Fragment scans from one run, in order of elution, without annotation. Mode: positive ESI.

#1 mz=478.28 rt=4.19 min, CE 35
'296.13': 47, '363.97': 76, '405.30': 150, '415.81': 76, '424.65': 67, '432.04': 143, '433.03': 104, '436.86': 999, '437.86': 459, '439.24': 61, '448.98': 29, '450.98': 88, '453.55': 44, '454.55': 68, '457.75': 69, '459.97': 433, '460.67': 167, '463.56': 34, '464.26': 128

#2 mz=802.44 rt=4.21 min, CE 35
'261.19': 138, '261.87': 201, '368.39': 233, '369.47': 934, '473.15': 29, '474.24': 66, '475.12': 87, '476.08': 248, '477.22': 999, '478.08': 29, '582.02': 57, '583.14': 201, '584.10': 450, '585.11': 961, '691.80': 94, '693.01': 36, '756.36': 27, '761.14': 26

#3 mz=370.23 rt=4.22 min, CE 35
'177.20': 20, '184.85': 30, '260.17': 38, '278.23': 111, '281.93': 20, '283.86': 24, '289.95': 39, '290.84': 35, '307.29': 163, '310.21': 126, '311.18': 165, '324.10': 75, '325.25': 432, '325.92': 73, '327.11': 386, '328.51': 80, '329.13': 999, '329.85': 64, '331.99': 39, '333.64': 56, '338.92': 87, '340.10': 20, '340.78': 61, '341.84': 24, '346.96': 143, '349.60': 194, '351.63': 605, '352.33': 195, '353.15': 202, '354.37': 99, '355.04': 232, '361.17': 36

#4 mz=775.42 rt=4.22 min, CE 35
'428.90': 999, '727.83': 412

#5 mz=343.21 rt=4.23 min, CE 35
'127.20': 44, '130.44': 84, '159.17': 76, '175.37': 62, '194.96': 72, '199.39': 38, '218.07': 55, '231.48': 64, '234.90': 121, '237.38': 87, '238.01': 96, '239.38': 91, '247.31': 66, '250.79': 59, '260.75': 48, '261.86': 67, '270.91': 70, '271.94': 38, '296.92': 468, '298.31': 309, '299.18': 162, '300.24': 69, '301.77': 607, '302.71': 135, '306.03': 116, '306.93': 51, '311.08': 143, '315.23': 56, '319.39': 113, '320.27': 44, '325.07': 999, '326.14': 75, '326.96': 130, '328.17': 129, '329.08': 66, '334.50': 165

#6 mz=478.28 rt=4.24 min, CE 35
'199.38': 109, '315.59': 63, '319.02': 60, '353.06': 30, '354.81': 358, '370.01': 37, '370.95': 91, '392.42': 172, '396.49': 145, '401.38': 166, '407.35': 213, '415.01': 533, '417.06': 43, '419.98': 66, '422.62': 42, '424.87': 114, '431.88': 382, '435.00': 25, '436.88': 999, '442.17': 60, '443.08': 68, '445.89': 93, '446.79': 91, '449.84': 103, '451.75': 172, '454.55': 159, '455.67': 123, '459.93': 667, '463.40': 244

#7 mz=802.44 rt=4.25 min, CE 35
'261.67': 459, '367.35': 87, '368.47': 270, '369.24': 783, '369.86': 681, '472.67': 29, '473.64': 36, '474.72': 79, '475.81': 333, '476.90': 918, '477.66': 643, '580.56': 28, '581.84': 92, '582.83': 209, '583.57': 287, '584.59': 999, '585.55': 634, '691.02': 34, '692.08': 104, '692.72': 65, '693.35': 79, '784.15': 28

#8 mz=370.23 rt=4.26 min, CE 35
'167.16': 42, '177.19': 63, '239.07': 49, '240.90': 133, '244.23': 40, '261.15': 32, '278.22': 90, '282.81': 24, '287.88': 26, '289.96': 184, '292.90': 26, '294.09': 22, '298.20': 78, '306.91': 89, '310.52': 148, '311.23': 123, '324.21': 198, '325.08': 236, '326.11': 111, '327.21': 304, '328.84': 999, '329.44': 52, '330.20': 29, '333.99': 65, '342.60': 86, '343.43': 79, '346.37': 281, '347.24': 98, '348.18': 35, '350.02': 25, '352.01': 253, '353.12': 248, '354.02': 153, '354.97': 323, '355.89': 38, '359.51': 61

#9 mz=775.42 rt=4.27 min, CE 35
'730.40': 999, '732.84': 196, '738.61': 558

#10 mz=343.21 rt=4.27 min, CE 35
'119.04': 54, '123.31': 50, '127.02': 53, '132.24': 32, '154.10': 41, '207.22': 59, '212.01': 26, '217.27': 33, '230.93': 24, '234.76': 90, '256.15': 29, '261.26': 107, '262.01': 155, '263.97': 33, '268.92': 83, '280.37': 36, '286.84': 62, '290.18': 27, '297.23': 469, '298.04': 117, '298.73': 55, '300.01': 111, '301.86': 999, '307.17': 33, '310.99': 104, '315.19': 111, '318.85': 70, '319.93': 135, '324.30': 165, '324.96': 684, '325.87': 195, '326.97': 261, '328.03': 92, '329.05': 60, '334.69': 54, '337.90': 67

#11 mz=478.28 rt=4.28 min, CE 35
'220.26': 105, '322.83': 57, '333.24': 32, '343.89': 67, '350.00': 37, '351.85': 49, '369.72': 245, '371.52': 42, '380.78': 37, '388.44': 101, '394.82': 151, '407.09': 174, '413.96': 56, '418.42': 66, '419.16': 147, '422.50': 201, '430.45': 79, '431.88': 427, '433.04': 281, '436.74': 999, '441.01': 86, '442.21': 253, '450.81': 59, '452.67': 44, '455.00': 121, '459.89': 958, '460.67': 93, '462.74': 411, '463.97': 156, '465.08': 243

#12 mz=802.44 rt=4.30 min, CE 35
'260.68': 69, '261.74': 229, '366.68': 22, '367.54': 23, '368.94': 547, '369.68': 471, '473.47': 47, '474.85': 80, '475.82': 237, '476.54': 204, '477.31': 999, '581.51': 32, '583.03': 209, '584.11': 544, '585.04': 800, '585.82': 98, '690.79': 29, '691.62': 41, '692.72': 57

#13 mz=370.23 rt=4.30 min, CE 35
'133.26': 22, '176.99': 41, '208.34': 26, '216.35': 35, '229.26': 28, '231.94': 24, '261.87': 27, '280.02': 42, '290.25': 50, '296.05': 28, '297.64': 55, '307.12': 137, '310.92': 160, '323.33': 125, '324.12': 324, '325.12': 515, '326.93': 145, '328.82': 999, '329.83': 109, '330.50': 22, '331.64': 27, '335.55': 34, '342.11': 45, '343.64': 26, '346.72': 235, '351.93': 475, '353.00': 187, '353.76': 176, '354.96': 324, '355.87': 162, '361.51': 61

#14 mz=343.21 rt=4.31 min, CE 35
'101.09': 30, '126.81': 23, '163.01': 32, '229.37': 75, '234.67': 202, '253.01': 23, '255.29': 129, '260.60': 158, '261.79': 104, '268.83': 34, '269.49': 161, '274.23': 66, '281.31': 61, '283.28': 57, '285.35': 46, '287.32': 30, '288.69': 31, '297.43': 294, '298.18': 280, '299.07': 70, '301.34': 44, '301.96': 661, '306.21': 66, '307.03': 59, '310.86': 33, '311.98': 112, '315.15': 32, '316.07': 65, '316.72': 41, '319.74': 188, '325.03': 999, '326.95': 338, '327.96': 195, '329.13': 155

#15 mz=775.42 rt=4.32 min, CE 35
'372.09': 679, '703.89': 397, '729.74': 217, '739.40': 999

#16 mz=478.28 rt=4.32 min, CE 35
'235.26': 33, '309.12': 39, '351.54': 46, '371.21': 29, '388.84': 29, '393.93': 44, '414.03': 120, '421.90': 54, '432.69': 384, '436.82': 545, '437.86': 434, '439.89': 179, '441.82': 300, '443.23': 134, '449.82': 87, '450.53': 173, '454.40': 250, '455.25': 71, '459.86': 999, '460.89': 165, '463.10': 333, '463.86': 35

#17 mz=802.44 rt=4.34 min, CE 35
'260.69': 35, '261.67': 320, '367.82': 81, '368.67': 266, '369.62': 999, '475.25': 108, '476.34': 432, '477.44': 841, '582.00': 36, '583.21': 157, '584.37': 554, '585.31': 625, '690.39': 35, '691.40': 30, '692.20': 113, '693.10': 41, '756.22': 53, '760.40': 20, '784.16': 24

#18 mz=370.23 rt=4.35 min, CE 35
'175.18': 69, '194.84': 37, '223.04': 25, '225.88': 90, '235.29': 79, '242.23': 54, '249.27': 137, '254.41': 35, '261.63': 81, '279.67': 93, '281.24': 63, '281.87': 111, '283.00': 161, '298.79': 33, '306.04': 60, '307.30': 69, '310.05': 83, '311.20': 49, '322.90': 27, '323.85': 68, '325.21': 836, '326.08': 102, '326.97': 299, '328.39': 246, '329.11': 999, '334.14': 67, '334.80': 83, '337.99': 76, '343.09': 188, '345.76': 96, '347.22': 280, '351.89': 492, '353.14': 543, '355.03': 417, '355.75': 56, '361.55': 29

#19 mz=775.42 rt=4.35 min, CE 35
'342.14': 999

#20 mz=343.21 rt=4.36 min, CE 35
'129.16': 39, '147.49': 32, '184.15': 58, '199.02': 30, '209.94': 72, '220.09': 24, '224.90': 99, '230.96': 32, '234.62': 74, '251.05': 44, '261.57': 176, '269.89': 34, '270.81': 71, '284.93': 55, '286.44': 80, '295.32': 22, '297.02': 400, '297.98': 182, '298.86': 27, '301.97': 598, '303.09': 129, '307.06': 30, '307.85': 24, '310.88': 65, '315.87': 44, '316.98': 63, '319.50': 56, '320.62': 45, '322.48': 84, '325.17': 999, '326.49': 138, '327.23': 220, '328.14': 249, '329.04': 48, '334.29': 23

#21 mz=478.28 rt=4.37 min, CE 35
'158.32': 66, '204.13': 157, '315.55': 185, '316.87': 163, '327.48': 59, '333.17': 51, '350.97': 451, '352.19': 41, '369.49': 291, '388.09': 66, '388.97': 66, '405.66': 99, '413.98': 160, '416.11': 56, '418.41': 65, '421.90': 68, '423.14': 117, '431.97': 370, '436.91': 999, '439.95': 91, '441.64': 28, '442.35': 33, '451.91': 177, '454.07': 266, '454.98': 63, '458.94': 82, '459.93': 225, '460.93': 510, '462.82': 104, '463.94': 529

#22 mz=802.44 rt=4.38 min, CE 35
'260.78': 29, '261.76': 132, '367.59': 26, '368.38': 48, '369.39': 999, '474.27': 30, '474.93': 27, '475.85': 136, '476.75': 446, '477.46': 446, '581.73': 23, '582.93': 140, '584.14': 392, '584.89': 304, '585.49': 327, '691.02': 23, '691.93': 44, '693.19': 35

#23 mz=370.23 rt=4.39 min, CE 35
'197.17': 22, '203.22': 21, '253.10': 26, '279.85': 41, '311.61': 51, '324.01': 112, '324.99': 260, '325.96': 43, '327.18': 157, '328.97': 999, '334.73': 49, '339.26': 22, '344.43': 44, '346.49': 85, '347.99': 60, '351.91': 377, '353.09': 136, '354.17': 94, '354.95': 142, '356.09': 52, '368.33': 35

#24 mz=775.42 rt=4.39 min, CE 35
'393.39': 869, '729.44': 999, '757.27': 507

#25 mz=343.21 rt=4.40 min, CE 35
'234.55': 55, '239.24': 63, '245.25': 25, '251.02': 80, '260.97': 52, '261.88': 195, '262.59': 70, '269.16': 121, '271.01': 53, '279.74': 40, '285.25': 33, '285.96': 26, '287.16': 80, '297.10': 231, '298.11': 192, '299.01': 22, '300.09': 28, '301.06': 96, '301.92': 499, '307.07': 156, '308.38': 21, '314.43': 22, '315.06': 52, '319.89': 171, '320.77': 42, '325.11': 999, '326.01': 43, '326.93': 103, '327.87': 51, '328.98': 147, '331.00': 41, '334.41': 103

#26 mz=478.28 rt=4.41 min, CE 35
'325.87': 175, '333.17': 66, '359.60': 79, '414.21': 443, '418.10': 212, '431.99': 941, '432.96': 456, '433.87': 101, '436.66': 899, '437.69': 327, '439.99': 205, '445.88': 35, '448.56': 193, '454.24': 544, '454.85': 48, '457.86': 96, '459.85': 999, '463.13': 263

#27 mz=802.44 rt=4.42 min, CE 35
'261.66': 472, '368.23': 136, '368.86': 68, '369.49': 999, '472.66': 24, '473.65': 24, '474.45': 42, '475.06': 93, '475.82': 183, '476.70': 597, '477.45': 656, '582.39': 54, '583.18': 137, '584.21': 516, '584.98': 660, '585.59': 347, '691.08': 40, '692.38': 114, '783.62': 32

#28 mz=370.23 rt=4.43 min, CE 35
'200.14': 113, '204.13': 29, '241.29': 50, '253.07': 80, '258.31': 30, '258.94': 44, '261.81': 66, '264.20': 58, '278.14': 49, '279.87': 70, '283.04': 130, '289.27': 63, '296.72': 50, '297.98': 29, '305.71': 58, '307.35': 81, '308.13': 34, '321.11': 28, '324.09': 166, '325.09': 598, '327.03': 232, '328.89': 999, '329.59': 147, '334.88': 81, '337.10': 53, '342.22': 121, '343.27': 102, '344.86': 100, '346.88': 173, '351.15': 94, '352.04': 334, '353.09': 269, '354.04': 189, '354.88': 472, '355.54': 61, '356.17': 156

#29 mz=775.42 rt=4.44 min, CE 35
'699.03': 500, '738.43': 999

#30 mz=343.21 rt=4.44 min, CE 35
'127.09': 24, '154.19': 36, '163.04': 22, '223.44': 24, '234.38': 64, '261.80': 91, '269.24': 34, '274.01': 41, '279.58': 26, '280.97': 83, '282.77': 22, '296.84': 219, '298.05': 162, '298.89': 40, '301.94': 587, '303.14': 54, '307.94': 34, '310.75': 69, '313.98': 21, '314.78': 96, '319.71': 29, '322.85': 31, '325.05': 999, '326.02': 29, '327.15': 159, '328.37': 125, '334.72': 67, '342.92': 96

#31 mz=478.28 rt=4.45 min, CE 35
'288.99': 156, '350.03': 82, '351.88': 32, '352.70': 79, '367.70': 32, '388.78': 30, '389.66': 76, '411.84': 55, '413.95': 82, '415.13': 109, '417.02': 72, '418.95': 57, '432.11': 337, '433.28': 45, '436.77': 999, '437.85': 366, '439.64': 92, '441.38': 144, '442.13': 97, '450.71': 30, '453.89': 123, '455.74': 104, '458.89': 75, '459.95': 667, '460.68': 171, '462.90': 160, '463.51': 166, '476.21': 77

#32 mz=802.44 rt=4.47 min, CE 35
'261.26': 61, '261.94': 134, '368.17': 72, '368.92': 171, '369.60': 592, '473.94': 36, '474.94': 37, '475.72': 135, '477.26': 999, '581.79': 36, '582.97': 107, '583.97': 206, '584.72': 302, '585.50': 362, '691.07': 30, '692.29': 68, '693.14': 24

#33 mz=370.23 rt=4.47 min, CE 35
'177.12': 25, '193.91': 30, '249.52': 58, '267.28': 22, '278.21': 109, '279.87': 32, '282.07': 27, '289.56': 40, '290.16': 41, '293.33': 22, '310.19': 65, '311.20': 117, '319.08': 28, '324.00': 227, '325.02': 377, '326.07': 70, '327.15': 280, '328.98': 999, '329.90': 31, '332.00': 66, '334.04': 44, '341.83': 28, '346.86': 134, '350.24': 25, '352.01': 97, '353.05': 196, '353.98': 25, '355.13': 216, '355.88': 41, '367.21': 52

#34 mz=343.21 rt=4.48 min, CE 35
'118.71': 50, '121.25': 21, '127.19': 44, '141.09': 34, '187.35': 91, '191.25': 50, '211.99': 30, '216.09': 28, '217.93': 34, '230.48': 89, '231.24': 51, '234.84': 103, '242.18': 74, '252.98': 60, '261.44': 64, '263.28': 45, '268.90': 33, '272.66': 37, '280.12': 87, '282.86': 246, '285.18': 39, '287.08': 40, '297.06': 316, '297.99': 166, '301.95': 720, '306.05': 54, '307.16': 100, '312.14': 27, '313.53': 87, '315.06': 178, '325.14': 999, '326.13': 46, '327.11': 109, '328.12': 202, '329.20': 107, '343.03': 55

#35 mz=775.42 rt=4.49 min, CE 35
'728.59': 999

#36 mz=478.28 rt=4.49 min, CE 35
'192.90': 252, '283.45': 84, '314.08': 26, '350.15': 145, '352.13': 79, '377.23': 147, '380.95': 79, '396.83': 26, '398.96': 79, '404.22': 177, '406.86': 66, '415.20': 168, '417.05': 49, '421.85': 24, '424.92': 98, '431.96': 233, '432.95': 393, '433.76': 91, '434.36': 47, '436.86': 999, '437.75': 107, '442.82': 116, '449.46': 140, '450.32': 168, '454.82': 440, '455.52': 23, '459.92': 646, '460.80': 153, '462.84': 289, '463.83': 219

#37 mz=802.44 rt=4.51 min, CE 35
'260.90': 51, '261.77': 243, '368.79': 462, '369.64': 905, '473.63': 26, '474.90': 76, '475.51': 64, '476.25': 426, '477.21': 999, '582.27': 57, '583.37': 247, '584.42': 595, '585.30': 577, '690.88': 27, '692.53': 68, '693.46': 29, '782.81': 20, '784.64': 21

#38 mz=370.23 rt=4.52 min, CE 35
'131.10': 31, '141.26': 23, '170.18': 40, '194.16': 54, '227.19': 24, '259.39': 23, '261.79': 47, '272.12': 46, '283.39': 73, '296.02': 42, '306.86': 118, '311.08': 317, '312.45': 28, '316.33': 49, '322.08': 33, '323.96': 322, '325.20': 250, '327.17': 359, '328.91': 999, '329.86': 36, '333.43': 32, '334.33': 77, '341.66': 64, '343.10': 23, '344.83': 126, '346.70': 110, '350.05': 106, '351.31': 59, '351.98': 124, '353.02': 199, '354.36': 119, '355.06': 261, '356.12': 165, '360.34': 33

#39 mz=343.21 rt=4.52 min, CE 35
'119.12': 48, '191.27': 112, '216.45': 61, '218.09': 81, '233.81': 73, '237.97': 33, '251.06': 141, '261.52': 247, '267.05': 52, '269.38': 50, '270.95': 34, '279.38': 47, '280.40': 51, '281.91': 75, '283.96': 63, '287.24': 37, '289.15': 33, '290.16': 39, '297.12': 190, '298.17': 201, '300.00': 98, '301.88': 411, '303.02': 170, '310.99': 50, '312.96': 31, '314.91': 205, '316.09': 36, '319.79': 333, '322.65': 47, '325.04': 999, '325.91': 180, '326.92': 249, '328.01': 52, '329.07': 55, '334.47': 77, '342.99': 276

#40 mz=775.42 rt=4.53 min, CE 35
'520.24': 406, '709.58': 522, '734.55': 260, '751.33': 999

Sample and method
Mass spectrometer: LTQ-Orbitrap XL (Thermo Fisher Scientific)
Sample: blank or medium control
Data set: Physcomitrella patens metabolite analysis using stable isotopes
